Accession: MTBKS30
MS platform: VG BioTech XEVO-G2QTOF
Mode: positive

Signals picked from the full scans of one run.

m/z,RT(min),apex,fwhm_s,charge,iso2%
171.993,2.04,2.4e2,3,-,-
132.105,2.04,2.2e2,3,-,-
153.041,2.05,1.3e2,3,-,-
145.051,2.06,2.8e2,3,-,-
233.980,2.06,2.2e2,2,-,-
85.028,2.06,2.1e2,3,-,-
351.105,2.06,1.7e2,3,-,-
606.236,2.06,1.7e2,2,-,-
174.077,2.06,1.4e2,7,-,-
339.067,2.06,1.7e2,3,-,-
229.113,2.06,1.4e2,2,-,-
172.060,2.06,1.4e2,3,-,-
120.080,2.07,2.7e2,6,-,-
114.054,2.07,2.6e2,6,-,-
474.106,2.07,1.8e2,3,-,-
148.063,2.07,1.4e2,3,-,-
127.040,2.07,2.2e2,5,-,-
318.043,2.07,2.0e2,4,-,-
282.155,2.08,1.9e2,3,-,-
607.244,2.08,1.7e2,3,-,-
186.956,2.08,3.8e2,3,-,-
184.985,2.09,2.2e2,9,-,-
318.034,2.09,1.8e2,3,-,-
197.059,2.09,1.2e2,6,-,-
166.072,2.10,1.6e2,5,-,-
209.044,2.11,3.7e2,3,-,-
148.059,2.11,2.6e2,2,-,-
186.953,2.11,2.1e2,4,-,-
147.027,2.11,1.4e2,7,-,-
293.115,2.12,3.7e2,6,-,-
286.144,2.12,2.8e2,4,-,-
538.134,2.12,1.3e2,4,-,-
460.220,2.15,1.9e2,5,-,-
337.088,2.15,1.7e2,3,-,-
341.131,2.15,1.6e2,4,-,-
346.145,2.15,1.5e2,5,-,-
150.072,2.16,3.3e2,4,-,-
190.106,2.16,1.9e2,4,-,-
130.964,2.17,3.7e2,5,-,-
353.086,2.17,3.5e2,7,-,-
798.133,2.17,2.1e2,5,-,-
181.046,2.17,2.0e2,12,-,-
111.045,2.17,1.5e2,7,-,-
198.077,2.17,1.3e2,5,-,-
409.058,2.18,4.0e2,4,-,-
388.125,2.18,3.5e2,5,-,-
313.092,2.18,2.5e2,5,-,-
130.008,2.18,2.1e2,5,-,-
468.056,2.18,2.0e2,4,-,-
373.112,2.18,4.5e2,4,-,-
409.051,2.18,3.6e2,3,-,-
181.053,2.19,4.2e2,6,-,-
443.159,2.19,3.0e2,4,-,-
390.140,2.19,2.3e2,6,1,-
129.058,2.19,1.4e2,3,-,-
345.136,2.19,1.3e2,3,-,-
427.018,2.19,1.2e2,4,-,-
157.009,2.19,1.2e2,6,-,-
443.150,2.20,4.3e2,3,-,-
328.200,2.20,1.5e2,4,-,-
179.036,2.20,1.5e2,3,-,-
337.095,2.20,2.6e2,2,-,-
259.125,2.20,2.4e2,3,-,-
156.965,2.20,1.4e2,9,-,-
247.125,2.21,4.4e2,3,-,-
129.019,2.21,3.2e2,8,-,-
147.064,2.21,2.3e2,7,-,-
291.086,2.21,2.1e2,3,-,-
113.961,2.21,1.3e2,5,-,-
234.111,2.22,2.3e2,2,-,-
138.054,2.23,3.5e2,6,-,-
302.072,2.23,2.0e2,3,-,-
658.159,2.23,1.8e2,8,-,-
341.075,2.23,1.5e2,3,-,-
199.988,2.23,1.3e2,4,-,-
157.049,2.23,3.0e2,6,-,-
373.103,2.23,1.4e2,3,-,-
171.990,2.24,2.1e2,5,-,-
153.055,2.24,2.0e2,5,-,-
148.057,2.24,1.6e2,9,-,-
149.022,2.25,2.0e2,5,-,-
150.030,2.25,1.4e2,3,-,-
167.068,2.25,1.4e2,5,-,-
209.091,2.26,2.9e2,4,-,-
129.055,2.26,2.6e2,5,-,-
103.054,2.29,2.8e2,4,-,-
147.929,2.29,1.3e2,7,-,-
135.570,2.30,1.7e2,2,-,-
245.091,2.31,2.0e2,2,-,-
143.040,2.31,1.4e2,6,-,-
168.065,2.32,3.8e2,6,-,-
415.100,2.32,2.7e2,2,-,-
171.997,2.32,1.6e2,7,-,-
198.079,2.32,1.5e2,5,-,-
182.984,2.33,3.5e2,8,-,-
151.036,2.33,2.0e2,12,-,-
154.990,2.33,1.9e2,13,-,-
361.143,2.33,1.5e2,2,-,-
140.070,2.33,1.3e2,3,-,-
171.147,2.34,4.3e2,2,-,-
141.958,2.34,4.3e2,10,-,-
605.226,2.34,3.3e2,3,-,-
102.015,2.34,1.3e2,12,-,-
169.978,2.35,4.2e2,10,-,-
188.038,2.35,1.5e2,3,-,-
605.245,2.36,4.5e2,2,-,-
210.113,2.36,3.5e2,3,-,-
158.083,2.36,3.2e2,3,-,-
355.148,2.36,2.5e2,2,-,-
242.982,2.36,1.5e2,9,-,-
195.068,2.36,1.2e2,3,-,-
227.104,2.36,3.2e2,2,-,-
341.082,2.36,1.6e2,3,-,-
485.215,2.36,1.4e2,2,-,-
355.140,2.36,1.3e2,3,-,-
321.143,2.37,2.6e2,4,-,-
606.237,2.37,2.2e2,5,-,-
139.003,2.37,1.6e2,4,-,-
184.981,2.37,1.5e2,2,-,-
182.987,2.37,2.9e2,2,-,-
221.090,2.37,2.5e2,3,-,-
360.107,2.37,1.4e2,2,-,-
484.203,2.38,2.0e2,4,-,-
619.265,2.38,1.5e2,3,-,-
111.984,2.38,1.5e2,8,-,-
227.096,2.38,1.3e2,2,-,-
384.113,2.38,2.3e2,2,-,-
158.116,2.38,2.1e2,7,-,-
607.243,2.38,1.3e2,1,-,-
619.252,2.38,2.6e2,3,-,-
606.247,2.38,2.1e2,2,-,-
157.132,2.38,1.4e2,2,-,-
195.122,2.38,1.4e2,1,-,-
385.109,2.39,3.1e2,3,-,-
163.041,2.39,2.0e2,2,-,-
279.132,2.39,1.6e2,2,-,-
221.094,2.39,2.7e2,6,-,-
112.017,2.39,2.2e2,10,-,-
331.078,2.39,1.9e2,4,-,-
308.088,2.39,1.3e2,2,-,-
467.048,2.40,4.0e2,5,-,-
111.046,2.40,1.4e2,6,-,-
139.039,2.41,4.4e2,5,-,-
169.052,2.41,3.2e2,3,-,-
411.073,2.41,3.1e2,4,-,-
184.097,2.41,2.4e2,4,-,-
619.238,2.41,1.8e2,3,1,-
359.099,2.41,1.4e2,5,-,-
149.930,2.41,1.2e2,5,-,-
170.058,2.41,1.2e2,5,-,-
147.042,2.41,1.8e2,6,-,-
426.021,2.41,1.6e2,4,-,-
116.071,2.41,1.4e2,4,-,-
153.054,2.44,2.7e2,6,-,-
356.107,2.44,1.8e2,3,-,-
154.991,2.44,1.8e2,4,-,-
659.163,2.44,1.3e2,6,-,-
155.033,2.45,3.7e2,5,-,-
129.054,2.45,2.0e2,5,-,-
320.169,2.45,2.0e2,6,-,-
181.045,2.45,1.8e2,9,-,-
157.013,2.45,1.2e2,5,-,-
157.049,2.45,4.1e2,8,-,-
175.060,2.45,3.1e2,7,-,-
181.050,2.45,2.3e2,7,-,-
355.150,2.45,2.2e2,2,-,-
112.076,2.45,1.7e2,4,-,-
465.187,2.45,1.3e2,4,-,-
606.233,2.46,3.5e2,5,1,-
388.124,2.46,2.1e2,2,-,-
111.043,2.46,1.8e2,6,-,-
372.110,2.46,1.2e2,3,-,-
166.089,2.47,3.2e2,2,-,-
709.198,2.47,2.9e2,3,-,-
171.992,2.47,2.6e2,3,-,-
361.697,2.47,1.9e2,4,-,-
199.989,2.47,1.9e2,4,-,-
309.094,2.47,1.7e2,2,-,-
139.004,2.47,1.3e2,6,-,-
354.097,2.47,1.3e2,3,-,-
89.506,2.47,1.2e2,7,-,-
658.165,2.48,3.8e2,2,-,-
727.214,2.48,2.9e2,2,-,-
517.150,2.48,2.9e2,5,-,-
321.141,2.48,2.0e2,4,-,-
661.189,2.48,1.7e2,3,-,-
361.689,2.48,1.7e2,6,-,-
346.202,2.48,1.3e2,2,-,-
365.116,2.48,2.0e2,6,-,-
369.082,2.48,1.9e2,3,-,-
182.081,2.48,1.9e2,1,-,-
165.112,2.48,1.7e2,3,-,-
373.123,2.49,2.7e2,1,-,-
179.032,2.49,2.1e2,4,-,-
184.983,2.49,1.4e2,5,-,-
245.057,2.49,1.4e2,2,-,-
154.987,2.49,1.2e2,4,-,-
135.042,2.49,1.2e2,5,-,-
130.006,2.49,2.1e2,3,-,-
365.124,2.49,2.0e2,3,-,-
659.146,2.50,2.0e2,2,-,-
370.091,2.50,1.6e2,2,-,-
128.950,2.50,4.4e2,5,-,-
219.048,2.50,3.3e2,4,-,-
387.086,2.50,1.7e2,2,-,-
148.061,2.50,1.5e2,11,-,-
186.955,2.50,3.5e2,4,-,-
335.161,2.50,2.9e2,3,-,-
147.045,2.50,1.6e2,5,-,-
242.984,2.50,1.4e2,2,-,-
202.949,2.51,4.2e2,3,-,-
111.020,2.51,3.7e2,9,-,-
522.196,2.51,2.3e2,1,-,-
692.155,2.51,1.7e2,2,-,-
147.027,2.51,1.2e2,3,-,-
112.019,2.51,2.0e2,2,-,-
151.036,2.51,1.5e2,6,-,-
339.190,2.51,1.4e2,3,-,-
141.090,2.52,1.2e2,1,-,-
169.976,2.53,4.0e2,6,-,-
661.177,2.53,2.5e2,4,-,-
113.963,2.53,2.1e2,3,-,-
219.054,2.53,2.1e2,3,-,-
143.041,2.53,1.8e2,1,-,-
129.017,2.53,2.8e2,6,-,-
387.205,2.53,2.7e2,2,-,-
182.985,2.54,4.2e2,9,-,-
153.089,2.54,1.5e2,2,-,-
235.060,2.54,1.4e2,2,-,-
355.098,2.54,2.4e2,1,-,-
199.989,2.54,1.9e2,8,-,-
308.097,2.54,1.4e2,4,-,-
139.000,2.54,1.4e2,13,-,-
305.100,2.54,1.3e2,2,-,-
137.056,2.55,1.4e2,3,-,-
954.350,2.55,1.4e2,4,-,-
212.068,2.55,3.1e2,2,-,-
413.088,2.55,2.6e2,4,-,-
320.061,2.55,1.4e2,1,-,-
213.076,2.56,4.0e2,2,-,-
202.951,2.56,3.4e2,10,-,-
193.050,2.56,1.5e2,2,-,-
111.984,2.56,1.4e2,7,-,-
281.101,2.57,4.1e2,4,-,-
336.110,2.57,2.3e2,3,-,-
194.057,2.57,2.3e2,4,-,-
605.228,2.57,2.2e2,3,-,-
167.068,2.57,2.0e2,3,-,-
209.154,2.57,1.6e2,4,-,-
180.104,2.57,1.3e2,2,-,-
135.100,2.57,3.2e2,3,-,-
314.179,2.57,2.8e2,3,-,-
105.070,2.57,1.9e2,3,-,-
122.097,2.57,1.9e2,4,-,-
143.040,2.57,1.7e2,5,-,-
413.073,2.57,1.7e2,3,-,-
112.018,2.60,1.7e2,14,-,-
156.966,2.60,1.6e2,3,-,-
166.083,2.60,1.5e2,4,-,-
139.005,2.60,1.4e2,5,-,-
153.092,2.60,1.4e2,3,-,-
517.156,2.60,1.3e2,4,-,-
113.060,2.60,1.3e2,3,-,-
195.992,2.60,1.3e2,5,-,-
661.165,2.60,2.2e2,3,-,-
456.138,2.60,2.0e2,3,-,-
89.506,2.60,1.2e2,9,-,-
110.019,2.60,4.2e2,14,-,-
170.083,2.60,2.0e2,5,-,-
115.075,2.60,1.6e2,6,-,-
315.126,2.60,1.4e2,3,-,-
169.979,2.61,3.5e2,5,-,-
151.033,2.61,1.4e2,2,-,-
229.155,2.61,1.4e2,4,-,-
691.184,2.61,3.5e2,2,-,-
146.116,2.61,3.1e2,1,-,-
449.169,2.61,1.8e2,1,-,-
111.019,2.62,4.0e2,2,-,-
168.064,2.62,3.6e2,2,-,-
345.130,2.62,3.0e2,3,-,-
308.089,2.62,1.3e2,1,-,-
443.228,2.62,2.6e2,3,-,-
111.015,2.62,1.6e2,3,-,-
443.235,2.63,1.8e2,2,-,-
519.151,2.63,1.8e2,10,-,-
154.991,2.63,2.7e2,8,-,-
317.102,2.64,1.8e2,2,-,-
193.071,2.64,1.8e2,2,-,-
1061.268,2.65,2.0e2,4,-,-
691.197,2.65,2.0e2,2,-,-
404.221,2.65,1.6e2,9,-,-
531.112,2.66,2.7e2,8,-,-
500.137,2.66,2.5e2,4,-,-
745.129,2.66,2.0e2,3,-,-
724.225,2.66,1.8e2,9,-,-
748.143,2.66,1.7e2,4,-,-
186.952,2.66,1.6e2,6,-,-
1470.306,2.66,1.4e2,6,-,-
1416.372,2.67,4.0e2,3,1,-
142.086,2.67,3.9e2,4,-,-
323.050,2.67,3.5e2,3,-,-
724.184,2.67,2.6e2,8,-,-
130.009,2.67,2.6e2,8,-,-
659.142,2.67,2.5e2,18,-,-
1063.292,2.67,2.3e2,4,-,-
205.120,2.67,2.3e2,7,-,-
154.987,2.67,2.0e2,8,-,-
801.118,2.67,1.7e2,4,-,-
531.123,2.67,1.6e2,8,-,-
183.067,2.67,1.5e2,5,-,-
323.065,2.67,1.4e2,4,-,-
749.168,2.67,1.3e2,8,-,-
354.088,2.67,1.2e2,5,-,-
356.113,2.69,3.5e2,9,-,-
712.214,2.69,2.6e2,6,-,-
804.166,2.69,2.0e2,4,-,-
158.118,2.70,1.7e2,7,-,-
449.199,2.72,3.9e2,4,-,-
139.041,2.72,1.9e2,13,-,-
129.016,2.72,1.2e2,6,-,-
747.174,2.75,4.0e2,8,-,-
447.120,2.75,3.9e2,7,-,-
728.179,2.75,2.3e2,8,-,-
320.168,2.75,2.1e2,6,-,-
725.183,2.75,2.1e2,8,-,-
308.176,2.75,1.8e2,5,-,-
130.006,2.75,1.5e2,8,-,-
175.061,2.76,2.4e2,11,-,-
852.107,2.76,1.7e2,14,-,-
600.068,2.76,1.2e2,7,-,-
403.082,2.77,4.0e2,5,-,-
762.120,2.77,3.3e2,9,1,-
676.167,2.77,2.4e2,8,-,-
356.098,2.77,2.1e2,7,-,-
533.130,2.77,2.1e2,19,-,-
381.559,2.77,1.8e2,6,-,-
193.071,2.77,1.6e2,5,-,-
537.159,2.77,1.4e2,9,-,-
674.172,2.79,2.2e2,9,-,-
487.116,2.79,1.7e2,4,-,-
1116.222,2.79,1.2e2,6,-,-
159.090,2.81,3.9e2,4,-,-
186.961,2.81,2.6e2,9,-,-
723.159,2.81,1.8e2,13,-,-
674.127,2.81,1.8e2,4,-,-
725.198,2.81,1.7e2,9,-,-
353.093,2.81,1.4e2,9,-,-
674.145,2.82,3.7e2,11,-,-
723.189,2.82,2.7e2,6,-,-
181.086,2.82,1.9e2,9,-,-
763.105,2.82,1.7e2,9,-,-
762.092,2.82,1.6e2,15,-,-
499.131,2.84,4.2e2,8,-,-
137.060,2.84,2.6e2,5,-,-
689.179,2.84,2.4e2,9,-,-
720.675,2.84,2.2e2,6,-,-
454.175,2.85,4.3e2,6,-,-
337.095,2.85,2.9e2,6,-,-
344.108,2.85,2.4e2,8,-,-
734.140,2.85,2.0e2,7,2,-
339.046,2.85,1.9e2,9,-,-
344.124,2.85,1.8e2,6,-,-
1089.753,2.89,4.2e2,7,-,-
735.659,2.89,3.6e2,7,-,-
1415.358,2.89,2.8e2,9,1,-
735.146,2.89,2.6e2,7,-,-
535.146,2.89,2.5e2,6,-,-
356.105,2.89,2.3e2,10,-,-
736.646,2.89,2.3e2,12,-,-
721.190,2.89,2.1e2,6,-,-
386.598,2.89,1.9e2,15,-,-
736.676,2.89,1.7e2,13,-,-
513.102,2.89,1.5e2,12,-,-
723.170,2.90,4.0e2,7,-,-
142.086,2.90,3.3e2,7,-,-
826.338,2.90,2.9e2,4,-,-
721.171,2.92,2.7e2,10,-,-
694.217,2.92,2.6e2,5,-,-
89.505,2.92,1.9e2,13,-,-
662.160,2.92,1.7e2,4,-,-
663.181,2.92,1.5e2,11,-,-
158.005,2.93,3.2e2,7,-,-
518.147,2.93,2.8e2,7,-,-
721.154,2.93,2.1e2,7,-,-
339.060,2.93,1.6e2,8,-,-
128.948,2.94,2.0e2,12,-,-
531.112,2.94,1.9e2,12,-,-
533.139,2.94,1.3e2,8,-,-
182.985,2.96,3.4e2,9,-,-
466.087,2.96,1.6e2,5,-,-
205.092,2.96,1.5e2,5,-,-
887.222,2.96,1.3e2,6,-,-
127.039,2.96,1.2e2,7,-,-
181.047,2.97,4.3e2,5,-,-
349.125,2.97,2.3e2,6,-,-
281.107,2.97,1.8e2,5,-,-
154.991,2.97,1.7e2,6,-,-
1063.298,2.97,1.5e2,7,-,-
613.166,3.00,3.2e2,7,-,-
171.994,3.00,1.9e2,3,-,-
